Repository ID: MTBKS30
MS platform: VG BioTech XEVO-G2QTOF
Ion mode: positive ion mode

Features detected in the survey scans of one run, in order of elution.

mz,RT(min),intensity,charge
233.073,12.39,1.4e2,-
765.508,12.39,1.3e2,-
399.188,12.39,2.4e2,-
282.224,12.39,2.0e2,-
129.068,12.39,2.0e2,-
370.396,12.39,1.3e2,-
353.212,12.40,1.7e2,-
277.983,12.40,1.4e2,-
235.134,12.41,1.3e2,-
182.188,12.42,3.7e2,-
111.090,12.42,2.7e2,-
509.225,12.42,1.3e2,-
565.142,12.45,3.0e2,-
113.108,12.45,2.0e2,-
366.372,12.45,1.3e2,-
409.182,12.45,1.3e2,-
331.148,12.46,1.4e2,-
187.125,12.46,2.7e2,-
279.094,12.46,2.6e2,-
525.222,12.46,2.5e2,-
355.409,12.46,2.2e2,-
429.231,12.46,2.0e2,-
128.104,12.46,1.3e2,-
284.328,12.47,3.0e2,-
254.148,12.47,2.5e2,-
354.417,12.47,2.2e2,-
349.193,12.47,2.0e2,-
336.201,12.47,1.8e2,-
192.964,12.47,1.6e2,-
136.024,12.47,1.4e2,-
129.065,12.48,1.9e2,-
413.168,12.48,1.8e2,-
290.142,12.48,1.4e2,-
105.954,12.48,1.3e2,-
399.180,12.49,1.8e2,-
240.161,12.49,1.5e2,-
254.151,12.50,3.8e2,-
121.063,12.50,3.1e2,-
365.172,12.50,2.5e2,-
347.184,12.50,2.2e2,-
363.151,12.50,2.2e2,-
251.183,12.50,2.2e2,-
102.074,12.50,2.1e2,-
235.182,12.50,2.1e2,-
391.282,12.50,1.8e2,-
570.373,12.50,1.3e2,-
111.093,12.51,2.0e2,-
538.160,12.51,1.8e2,-
369.206,12.51,1.7e2,-
569.362,12.51,2.8e2,-
363.158,12.51,2.6e2,-
537.158,12.51,1.9e2,-
246.115,12.51,1.7e2,-
391.289,12.51,1.7e2,-
353.205,12.52,3.2e2,-
275.125,12.52,2.9e2,-
338.342,12.52,1.7e2,-
347.171,12.52,1.4e2,-
531.398,12.52,1.4e2,-
375.217,12.53,2.0e2,-
525.216,12.54,2.5e2,-
428.999,12.54,1.7e2,-
170.096,12.55,2.7e2,-
370.407,12.55,1.7e2,-
349.194,12.55,1.5e2,-
251.189,12.55,1.4e2,-
354.400,12.56,3.0e2,-
381.172,12.56,2.8e2,-
519.297,12.56,2.2e2,-
705.127,12.56,1.3e2,-
189.960,12.59,3.1e2,-
381.163,12.59,3.0e2,-
242.285,12.59,2.6e2,-
363.152,12.59,2.5e2,-
136.021,12.59,2.4e2,-
365.156,12.59,2.3e2,-
721.483,12.59,1.6e2,-
246.119,12.59,1.6e2,-
633.439,12.59,1.3e2,-
254.156,12.60,4.3e2,-
182.189,12.60,4.1e2,-
351.195,12.60,3.9e2,-
103.127,12.60,3.0e2,-
103.954,12.60,2.6e2,-
284.334,12.60,2.5e2,-
187.125,12.60,2.0e2,-
251.179,12.60,1.4e2,-
536.152,12.60,1.4e2,-
429.243,12.61,3.4e2,-
202.182,12.61,2.2e2,-
565.157,12.61,1.9e2,-
240.160,12.62,2.0e2,-
559.092,12.62,1.7e2,-
114.091,12.62,1.6e2,-
517.304,12.62,1.5e2,-
111.091,12.62,4.1e2,-
86.082,12.62,1.8e2,-
255.157,12.62,1.8e2,-
317.129,12.62,1.3e2,-
236.143,12.63,4.3e2,-
103.131,12.63,3.3e2,-
191.962,12.63,1.7e2,-
347.180,12.63,1.5e2,-
351.178,12.64,1.6e2,-
116.106,12.64,1.6e2,-
240.165,12.65,2.2e2,-
353.209,12.65,2.0e2,-
247.111,12.65,1.5e2,-
102.076,12.65,1.4e2,-
525.237,12.66,3.1e2,-
369.199,12.66,2.2e2,-
182.193,12.66,2.5e2,-
130.122,12.66,2.0e2,-
721.493,12.67,1.4e2,-
236.959,12.69,3.5e2,-
399.193,12.69,2.8e2,-
233.085,12.69,1.5e2,-
231.100,12.69,3.0e2,-
566.151,12.69,1.4e2,-
112.088,12.70,4.0e2,-
363.155,12.70,3.9e2,-
236.140,12.70,3.0e2,-
128.106,12.70,2.3e2,-
207.159,12.70,2.3e2,-
122.097,12.70,1.8e2,-
367.193,12.73,3.6e2,-
121.062,12.73,2.5e2,-
122.924,12.73,2.4e2,-
383.184,12.73,1.9e2,-
79.023,12.73,1.7e2,-
391.282,12.73,1.6e2,-
336.198,12.73,1.5e2,-
126.129,12.73,1.3e2,-
145.984,12.73,1.3e2,-
525.222,12.74,2.4e2,-
100.075,12.74,1.8e2,-
142.097,12.74,1.7e2,-
171.147,12.75,3.1e2,-
129.066,12.75,1.7e2,-
251.181,12.76,2.1e2,-
98.962,12.79,4.0e2,-
153.958,12.79,3.7e2,-
449.115,12.79,3.7e2,-
353.086,12.79,3.5e2,-
341.899,12.79,3.0e2,-
183.960,12.79,2.1e2,-
154.965,12.81,3.7e2,-
125.985,12.81,3.4e2,-
92.502,12.81,3.4e2,-
117.959,12.81,3.3e2,-
190.977,12.81,2.8e2,-
203.971,12.81,2.7e2,-
176.950,12.82,2.6e2,-
224.987,12.82,2.6e2,-
100.509,12.82,2.1e2,-
153.992,12.82,1.2e2,-
108.023,12.84,2.1e2,-
224.997,12.84,1.9e2,-
130.966,12.88,3.2e2,-
200.972,12.88,3.1e2,-
181.976,12.88,2.4e2,-
183.965,12.88,2.2e2,-
91.507,12.88,2.2e2,-
157.991,12.88,1.5e2,-
151.980,12.89,2.3e2,-
127.971,12.89,2.3e2,-
130.490,12.89,1.8e2,-
141.986,12.90,4.2e2,-
176.954,12.90,4.1e2,-
140.951,12.90,3.2e2,-
146.982,12.90,1.3e2,-
124.961,12.90,1.3e2,-
257.925,12.90,1.4e2,-
98.984,12.90,1.3e2,-
213.894,12.91,1.8e2,-
284.914,12.91,4.0e2,-
356.845,12.91,2.9e2,-
166.984,12.91,2.1e2,-
229.938,12.91,1.7e2,-
353.836,12.91,1.6e2,-
171.994,12.91,1.6e2,-
161.980,12.91,2.7e2,-
125.960,12.91,1.6e2,-
200.967,12.91,1.6e2,-
286.918,12.91,1.5e2,-
201.976,12.92,3.3e2,-
254.891,12.92,1.5e2,-
169.000,12.92,1.4e2,-
341.810,12.93,2.3e2,-
252.921,12.93,2.1e2,-
149.931,12.93,2.0e2,-
354.843,12.93,4.3e2,-
154.968,12.93,3.7e2,-
243.879,12.93,1.9e2,-
178.988,12.94,3.9e2,-
156.989,12.94,2.5e2,-
146.978,12.94,2.1e2,-
125.964,12.94,1.8e2,-
156.964,12.94,1.6e2,-
98.983,12.94,1.4e2,-
146.983,12.94,2.4e2,-
102.013,12.94,2.2e2,-
111.525,12.94,2.1e2,-
239.888,12.94,1.7e2,-
106.085,12.94,1.6e2,-
153.012,12.94,1.3e2,-
143.040,12.95,2.8e2,-
108.961,12.95,2.4e2,-
111.521,12.96,3.8e2,-
137.985,12.96,2.4e2,-
109.024,12.96,1.8e2,-
137.961,12.96,1.7e2,-
196.995,12.96,1.4e2,-
137.989,12.98,2.5e2,-
158.986,12.98,1.4e2,-
90.506,13.01,4.2e2,-
178.992,13.01,3.1e2,-
142.958,13.01,3.0e2,-
127.974,13.01,2.2e2,-
174.954,13.01,2.1e2,-
183.962,13.01,2.0e2,-
242.888,13.01,1.9e2,-
88.510,13.01,1.9e2,-
274.854,13.01,1.7e2,-
147.927,13.01,1.7e2,-
90.007,13.01,1.5e2,-
131.533,13.01,1.3e2,-
172.957,13.02,3.7e2,-
186.979,13.02,3.1e2,-
111.984,13.02,2.8e2,-
147.970,13.02,2.1e2,-
142.992,13.02,1.3e2,-
186.982,13.03,3.5e2,-
140.997,13.03,3.0e2,-
193.927,13.05,2.8e2,-
161.463,13.05,2.0e2,-
159.960,13.05,1.8e2,-
128.968,13.05,1.4e2,-
234.953,13.06,2.7e2,-
220.432,13.06,1.6e2,-
219.926,13.07,2.7e2,-
170.470,13.07,2.5e2,-
111.968,13.07,1.7e2,-
156.994,13.07,1.4e2,-
287.891,13.07,1.4e2,-
109.021,13.08,2.7e2,-
127.971,13.11,1.6e2,-
147.966,13.14,1.9e2,-
184.961,13.14,1.8e2,-
131.966,13.14,1.8e2,-
180.990,13.15,2.1e2,-
131.930,13.15,1.8e2,-
172.952,13.15,1.7e2,-
149.936,13.15,1.2e2,-
156.966,13.16,4.0e2,-
141.985,13.16,2.3e2,-
111.982,13.16,2.2e2,-
111.521,13.16,2.2e2,-
128.972,13.16,2.2e2,-
165.981,13.16,1.5e2,-
208.943,13.16,1.4e2,-
142.987,13.16,1.3e2,-
114.971,13.17,3.0e2,-
258.885,13.17,2.5e2,-
111.986,13.17,2.4e2,-
183.959,13.17,2.1e2,-
199.989,13.19,4.1e2,-
200.970,13.19,2.4e2,-
140.950,13.19,1.8e2,-
172.956,13.20,2.2e2,-
158.000,13.22,4.0e2,-
128.968,13.22,1.8e2,-
112.957,13.23,2.8e2,-
140.953,13.23,2.0e2,-
241.881,13.25,2.8e2,-
195.993,13.25,1.6e2,-
114.977,13.25,1.3e2,-
112.955,13.28,1.8e2,-
126.954,13.28,1.5e2,-
155.968,13.28,1.4e2,-
159.973,13.29,2.2e2,-
234.952,13.29,1.8e2,-
137.968,13.29,1.4e2,-
140.998,13.31,2.2e2,-
114.973,13.32,1.9e2,-
148.976,13.32,1.3e2,-
145.932,13.33,3.2e2,-
258.882,13.33,2.0e2,-
138.480,13.33,1.5e2,-
139.966,13.34,4.2e2,-
139.989,13.34,1.7e2,-
258.887,13.35,2.4e2,-
183.983,13.35,1.8e2,-
98.514,13.35,1.6e2,-
172.979,13.35,1.4e2,-
112.020,13.36,2.5e2,-
111.984,13.36,2.0e2,-
171.149,13.36,1.5e2,-
158.004,13.37,3.1e2,-
241.889,13.37,2.2e2,-
285.874,13.37,1.5e2,-
154.987,13.38,3.2e2,-
193.927,13.38,3.1e2,-
89.939,13.41,2.1e2,-
137.963,13.41,2.1e2,-
126.956,13.41,1.6e2,-
147.931,13.41,1.5e2,-
276.896,13.44,1.8e2,-
111.967,13.45,1.5e2,-
156.967,13.46,3.7e2,-
112.958,13.46,1.4e2,-
303.888,13.46,1.3e2,-
258.887,13.47,2.5e2,-
89.937,13.48,1.3e2,-
145.929,13.49,3.8e2,-
145.954,13.49,2.2e2,-
199.988,13.49,1.5e2,-
183.991,13.49,1.4e2,-
223.070,13.49,1.4e2,-
186.982,13.50,2.8e2,-
110.016,13.51,2.0e2,-
161.967,13.52,2.3e2,-
112.955,13.52,1.9e2,-
235.868,13.55,2.4e2,-
213.927,13.55,1.9e2,-
131.969,13.55,1.8e2,-
187.958,13.55,1.8e2,-
89.507,13.55,1.5e2,-
128.970,13.56,1.5e2,-
182.961,13.57,3.2e2,-
131.930,13.57,1.9e2,-
258.891,13.58,2.2e2,-
246.861,13.58,1.3e2,-
241.887,13.59,2.2e2,-
180.989,13.59,1.2e2,-
258.885,13.60,3.3e2,-
172.957,13.60,1.8e2,-
275.892,13.60,1.8e2,-
171.147,13.60,1.4e2,-
187.963,13.61,2.3e2,-
114.972,13.61,2.1e2,-
130.005,13.62,1.4e2,-
156.963,13.64,2.0e2,-
96.959,13.64,2.4e2,-
164.950,13.64,2.0e2,-
258.878,13.66,1.4e2,-
96.961,13.70,2.6e2,-
241.885,13.70,2.3e2,-
126.974,13.70,2.0e2,-
134.956,13.70,1.9e2,-
235.862,13.70,1.9e2,-
145.930,13.72,3.6e2,-
116.949,13.72,1.6e2,-
147.929,13.72,1.6e2,-
193.930,13.73,2.1e2,-
171.993,13.75,1.6e2,-
117.939,13.75,2.4e2,-
161.970,13.75,1.4e2,-
140.994,13.77,2.0e2,-
154.988,13.77,1.4e2,-
169.977,13.77,1.4e2,-
184.990,13.78,2.7e2,-
145.928,13.78,4.2e2,-
145.954,13.78,2.9e2,-
140.999,13.79,1.4e2,-
154.969,13.80,1.9e2,-
187.960,13.80,1.8e2,-
140.999,13.84,2.3e2,-
172.980,13.84,1.4e2,-
193.927,13.85,1.4e2,-
154.965,13.86,2.3e2,-
186.979,13.86,1.5e2,-
74.951,13.86,1.3e2,-
163.962,13.87,1.3e2,-
106.990,13.88,1.5e2,-
116.949,13.88,1.2e2,-
164.948,13.89,3.4e2,-
263.866,13.89,2.0e2,-
171.148,13.90,1.3e2,-
161.966,13.90,1.8e2,-
142.965,13.91,3.0e2,-
139.960,13.92,3.1e2,-
235.868,13.92,1.5e2,-
153.128,13.93,1.3e2,-
156.965,13.93,1.9e2,-
131.968,13.93,1.5e2,-
131.931,13.93,1.4e2,-
164.945,13.94,3.0e2,-
100.931,13.95,3.6e2,-
145.955,13.97,2.5e2,-
258.888,13.97,2.2e2,-
161.968,13.97,1.5e2,-
146.960,13.97,1.3e2,-
182.960,13.98,2.4e2,-
182.964,13.99,1.7e2,-
235.873,13.99,1.4e2,-
178.941,14.01,2.8e2,-
96.961,14.04,2.2e2,-
276.896,14.04,1.4e2,-
145.957,14.05,2.4e2,-
